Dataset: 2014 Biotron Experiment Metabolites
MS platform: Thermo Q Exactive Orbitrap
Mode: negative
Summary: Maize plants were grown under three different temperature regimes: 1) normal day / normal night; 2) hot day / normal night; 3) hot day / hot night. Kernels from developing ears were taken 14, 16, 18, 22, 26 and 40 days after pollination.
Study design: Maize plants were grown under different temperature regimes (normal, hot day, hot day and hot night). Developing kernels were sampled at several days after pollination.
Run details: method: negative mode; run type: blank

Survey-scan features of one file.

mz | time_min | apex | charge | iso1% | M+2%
118.9268 | 7.31 | 7.2e4 | - | - | -
103.9199 | 7.31 | 1.8e4 | - | - | -
92.0065 | 7.31 | 1.5e5 | - | - | -
145.9306 | 7.31 | 1.3e5 | - | - | -
371.9000 | 7.31 | 8.8e4 | - | - | -
233.9306 | 7.31 | 6.7e4 | - | - | -
259.9087 | 7.31 | 2.5e4 | - | - | -
396.8913 | 7.31 | 2.4e4 | - | - | -
237.9298 | 7.31 | 2.0e4 | - | - | -
100.9333 | 7.32 | 9.8e4 | - | - | -
303.9136 | 7.32 | 7.4e4 | - | - | -
90.9801 | 7.33 | 2.3e4 | - | - | -
384.8837 | 7.34 | 2.1e4 | - | - | -
75.0080 | 7.36 | 8.0e4 | - | - | -
90.9807 | 7.36 | 2.1e4 | - | - | -
106.0408 | 7.36 | 1.7e4 | - | - | -
342.8717 | 7.37 | 2.0e4 | - | - | -
145.0505 | 7.39 | 8.0e4 | - | - | -
266.8476 | 7.39 | 2.6e4 | - | - | -
219.8924 | 7.40 | 2.0e4 | - | - | -
96.9597 | 7.41 | 1.4e5 | - | - | -
111.0084 | 7.42 | 1.8e4 | - | - | -
100.9333 | 7.42 | 9.5e4 | - | - | -
359.8703 | 7.43 | 2.7e4 | - | - | -
118.9268 | 7.44 | 7.6e4 | - | - | -
124.9835 | 7.44 | 3.6e4 | - | - | -
78.9584 | 7.45 | 2.7e4 | - | - | -
111.0085 | 7.45 | 2.2e4 | - | - | -
116.0351 | 7.45 | 2.1e4 | - | - | -
143.0349 | 7.45 | 1.6e4 | - | - | -
439.8877 | 7.45 | 3.0e4 | - | - | -
197.9021 | 7.46 | 6.2e4 | - | - | -
345.9009 | 7.47 | 2.8e4 | - | - | -
343.9052 | 7.47 | 2.7e4 | - | - | -
156.9251 | 7.47 | 2.2e4 | - | - | -
205.9358 | 7.48 | 5.8e4 | - | - | -
145.9306 | 7.49 | 1.3e5 | - | - | -
89.0240 | 7.49 | 1.1e5 | - | - | -
118.9268 | 7.50 | 6.8e4 | - | - | -
272.9441 | 7.50 | 1.6e4 | - | - | -
96.9597 | 7.52 | 1.4e5 | - | - | -
75.0080 | 7.52 | 7.7e4 | - | - | -
443.8652 | 7.53 | 2.3e4 | - | - | -
274.8856 | 7.53 | 2.0e4 | - | - | -
118.9267 | 7.53 | 6.8e4 | - | - | -
83.0357 | 7.54 | 1.9e4 | - | - | -
375.8770 | 7.55 | 3.0e4 | - | - | -
111.0085 | 7.55 | 1.7e4 | - | - | -
91.0126 | 7.56 | 3.6e4 | - | - | -
127.0400 | 7.56 | 1.6e4 | - | - | -
314.8737 | 7.57 | 2.2e4 | - | - | -
109.0405 | 7.57 | 1.9e4 | - | - | -
78.9585 | 7.60 | 2.1e4 | - | - | -
75.0080 | 7.61 | 7.5e4 | - | - | -
111.0086 | 7.61 | 2.0e4 | - | - | -
118.9267 | 7.64 | 6.6e4 | - | - | -
163.9414 | 7.64 | 3.9e4 | - | - | -
96.9597 | 7.65 | 1.4e5 | - | - | -
78.9585 | 7.65 | 3.2e4 | - | - | -
266.8476 | 7.65 | 1.8e4 | - | - | -
190.8881 | 7.66 | 1.9e4 | - | - | -
99.9253 | 7.67 | 2.3e4 | - | - | -
111.0085 | 7.67 | 1.9e4 | - | - | -
189.8889 | 7.67 | 1.7e4 | - | - | -
118.9267 | 7.68 | 7.0e4 | - | - | -
307.8899 | 7.68 | 2.6e4 | - | - | -
75.0080 | 7.68 | 6.8e4 | - | - | -
110.0358 | 7.69 | 1.6e4 | - | - | -
75.0080 | 7.70 | 7.9e4 | - | - | -
325.9006 | 7.71 | 1.6e4 | - | - | -
111.0085 | 7.72 | 2.0e4 | - | - | -
144.9234 | 7.73 | 1.5e5 | - | - | -
172.0980 | 7.74 | 2.1e4 | - | - | -
174.9262 | 7.74 | 1.9e4 | - | - | -
187.0976 | 7.74 | 1.6e4 | - | - | -
92.0068 | 7.75 | 1.5e5 | - | - | -
75.0080 | 7.75 | 7.5e4 | - | - | -
113.0173 | 7.75 | 2.1e4 | - | - | -
256.9369 | 7.75 | 1.9e4 | - | - | -
413.8887 | 7.76 | 2.0e4 | - | - | -
365.8857 | 7.78 | 4.3e4 | - | - | -
111.0085 | 7.78 | 2.1e4 | - | - | -
139.0035 | 7.78 | 1.6e4 | - | - | -
118.9268 | 7.79 | 7.3e4 | - | - | -
384.8614 | 7.79 | 2.2e4 | - | - | -
427.8583 | 7.79 | 1.9e4 | - | - | -
352.8534 | 7.79 | 1.8e4 | - | - | -
145.9235 | 7.79 | 2.0e4 | - | - | -
96.9597 | 7.80 | 1.3e5 | - | - | -
128.9472 | 7.80 | 1.7e4 | - | - | -
332.8693 | 7.82 | 2.2e4 | - | - | -
75.0081 | 7.82 | 6.3e4 | - | - | -
118.9925 | 7.83 | 3.5e4 | - | - | -
145.9306 | 7.84 | 1.2e5 | - | - | -
111.0086 | 7.84 | 2.1e4 | - | - | -
106.0408 | 7.84 | 2.0e4 | - | - | -
302.8989 | 7.85 | 1.8e4 | - | - | -
173.9369 | 7.86 | 2.1e4 | - | - | -
248.8997 | 7.86 | 1.9e4 | - | - | -
112.9724 | 7.87 | 3.8e4 | - | - | -
